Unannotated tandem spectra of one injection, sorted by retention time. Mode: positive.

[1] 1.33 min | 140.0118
strong (>30%): 78.9937 90.9870 97.0066 99.0013 110.0107 117.0161 124.9650
medium (5-30%): 79.9519 80.0029 80.0291 80.9908 104.9958 108.9756 119.0045

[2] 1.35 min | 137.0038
strong (>30%): 86.9936 95.0090 95.9985 104.0152
medium (5-30%): 77.9864 86.0021 87.0136 87.9949 96.9988 116.0056
weak (<5%): 78.9941 79.0204 87.9304 105.0160

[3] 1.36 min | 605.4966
strong (>30%): 152.9470 170.9574 545.4887
medium (5-30%): 137.9246 155.9331 168.9623 173.9454 188.9686 247.9341 453.9530 544.4896 545.9875 546.4923 575.4953

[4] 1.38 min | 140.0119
strong (>30%): 78.9961 97.0076 99.0032
medium (5-30%): 80.9916 87.9531 88.9868 98.9860 110.1471 117.0154 122.9514 122.9688 124.9654 125.9731 127.9542

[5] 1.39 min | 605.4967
strong (>30%): 152.9462 170.9596 545.4874
medium (5-30%): 137.9245 155.9350 168.9612 172.9559 188.9660 247.9309 489.4722 536.4778 545.9979 565.9703 575.4910

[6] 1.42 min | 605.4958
strong (>30%): 152.9482 170.9586 545.4888
medium (5-30%): 137.9227 150.9514 155.9315 168.9671 188.9673 247.9322 321.9251 545.9880 546.4839 566.4857 575.4849

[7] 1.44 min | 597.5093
strong (>30%): 170.9601 528.5003
medium (5-30%): 152.9755 154.9864 256.9661 259.9472 404.4736 472.4803 498.5002 507.5031 519.4993 528.9965 529.4975 566.9530

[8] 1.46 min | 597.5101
strong (>30%): 528.4949 537.5087
medium (5-30%): 154.9843 170.9597 172.9971 188.9678 346.3855 498.4840 507.5002 519.4937 519.6887 521.6624 528.9937 565.9723

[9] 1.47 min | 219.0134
strong (>30%): 159.0086
medium (5-30%): 134.9560 140.9966 143.9826 158.9507 201.0011
weak (<5%): 120.9958 122.9876 125.9705 143.9275 143.9545 152.9714 157.0155 161.0065

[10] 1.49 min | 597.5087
strong (>30%): 519.4914 528.4995
medium (5-30%): 152.9476 154.9856 170.9584 247.9341 442.4887 451.5013 528.9964 529.4990 537.5125 545.4907 545.9678 565.9698

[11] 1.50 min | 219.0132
strong (>30%): 143.9840 159.0067
medium (5-30%): 80.9908 122.9838 125.9774 134.9531 140.9978 152.9619 158.9565 219.0142
weak (<5%): 73.9375 90.9414 99.0050 161.9901

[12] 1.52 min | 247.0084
strong (>30%): 125.0007 143.0124 143.9850 159.0074 168.9915 171.9051 186.9284 187.0025
medium (5-30%): 90.9044 108.9153 109.9769 140.9978 153.8956 168.9182

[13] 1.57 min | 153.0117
strong (>30%): 78.9950 97.0071 101.0126 118.0168 123.0079 141.0187
medium (5-30%): 90.9776 104.9571 104.9956 108.9818 110.0206 132.0162 139.0006 142.9925

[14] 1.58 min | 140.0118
strong (>30%): 97.0068 99.0030 124.9672
medium (5-30%): 78.9586 78.9969 80.9944 88.9920 90.9788 95.0143 110.9886 120.9850 122.9851 125.0045 125.9712

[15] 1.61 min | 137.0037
strong (>30%): 86.9921 95.0084 95.9976 104.0148
medium (5-30%): 77.9875 86.0027 87.9985 97.0080 99.0033 116.0066
weak (<5%): 77.0004 87.0801 89.9255 125.0104

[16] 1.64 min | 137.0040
strong (>30%): 77.9873 86.9928 95.0096 95.9987
medium (5-30%): 76.9983 86.0033 100.9898 102.9469 104.0171 116.0064
weak (<5%): 69.9877 94.9575 95.0488 105.0092

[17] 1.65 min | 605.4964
strong (>30%): 152.9475 170.9586 545.4904
medium (5-30%): 137.9242 155.9355 168.9612 188.9686 449.0266 527.4802 545.9929 546.4886 565.9605 566.4964 575.4866

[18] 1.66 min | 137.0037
strong (>30%): 86.0035 86.9924 95.0092 95.9989 104.0149
medium (5-30%): 77.9852 87.9987 91.0602 91.9859 94.9598 97.0086 108.0100 125.0134
weak (<5%): 116.0043

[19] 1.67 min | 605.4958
strong (>30%): 152.9475 170.9595 545.4880 545.9905
medium (5-30%): 137.9232 150.9543 155.9355 171.9610 188.9675 245.9336 321.9310 566.4843 575.4899 575.9832

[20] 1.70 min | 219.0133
strong (>30%): 159.0077
medium (5-30%): 125.9778 140.9962 143.9305 143.9848 145.9805 158.9549 160.0090
weak (<5%): 87.9993 122.9769 142.9645 144.9729 168.9081 168.9512

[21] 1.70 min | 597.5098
strong (>30%): 528.4972
medium (5-30%): 247.9430 498.4935 507.5058 519.4899 519.9890 528.9962 537.5054 537.9975 538.4957 545.4883 545.9675 565.9644 566.9711

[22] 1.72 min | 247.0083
strong (>30%): 143.0122 143.9843 159.0069 168.9923 186.9294 187.0030
medium (5-30%): 90.9030 108.9127 125.0016 140.9978 153.8948 168.9170 171.9046 189.9129

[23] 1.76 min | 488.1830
strong (>30%): 163.0400 164.0916 167.0720 326.1206 488.1841
medium (5-30%): 137.0599 140.0695 146.0801 148.0526 177.0538 190.0713 234.9881 237.0263 319.0466

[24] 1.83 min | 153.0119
strong (>30%): 78.9975 97.0072 101.0150 141.0182
medium (5-30%): 79.0212 90.9788 109.0132 110.0183 118.0170 123.0066 132.0139 139.0021 140.9798 150.9640

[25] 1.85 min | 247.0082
strong (>30%): 125.0006 143.0114 159.0074 168.9941 171.9035 186.9279 187.0011
medium (5-30%): 90.9052 108.9125 140.9970 143.9857 153.8943 168.9159 189.9146

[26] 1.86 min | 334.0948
strong (>30%): 134.9568 152.9692 178.9455 196.9579
medium (5-30%): 79.0214 101.9485 119.9612 137.9704 150.9546 160.9509 196.9196 197.9754 215.9874 256.9530

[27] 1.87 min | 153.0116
strong (>30%): 78.9964 97.0079
medium (5-30%): 79.0201 90.9795 101.0161 104.9957 109.0132 110.0177 118.0173 122.9702 123.0080 140.9811 141.0153 141.9862

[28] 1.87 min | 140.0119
strong (>30%): 78.9951 97.0079 99.0029 124.9658
medium (5-30%): 78.9781 80.9900 100.9988 101.9928 104.9670 106.9529 110.9901 122.0206 122.9691 124.9990

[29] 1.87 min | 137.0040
strong (>30%): 86.9931 95.0092 95.9995
medium (5-30%): 76.9976 77.9857 86.0032 99.0047 103.9984 104.0144 107.9896 116.0052
weak (<5%): 95.9789 105.0121 120.9610

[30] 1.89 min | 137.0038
strong (>30%): 86.9927 95.0094 95.9990
medium (5-30%): 76.9976 77.9868 86.0027 87.9944 104.0146 116.0068
weak (<5%): 87.1106 97.9923 98.9943 102.9581 103.9900

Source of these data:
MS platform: Maxis II HD Bruker q-TOF
Run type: standard
Study: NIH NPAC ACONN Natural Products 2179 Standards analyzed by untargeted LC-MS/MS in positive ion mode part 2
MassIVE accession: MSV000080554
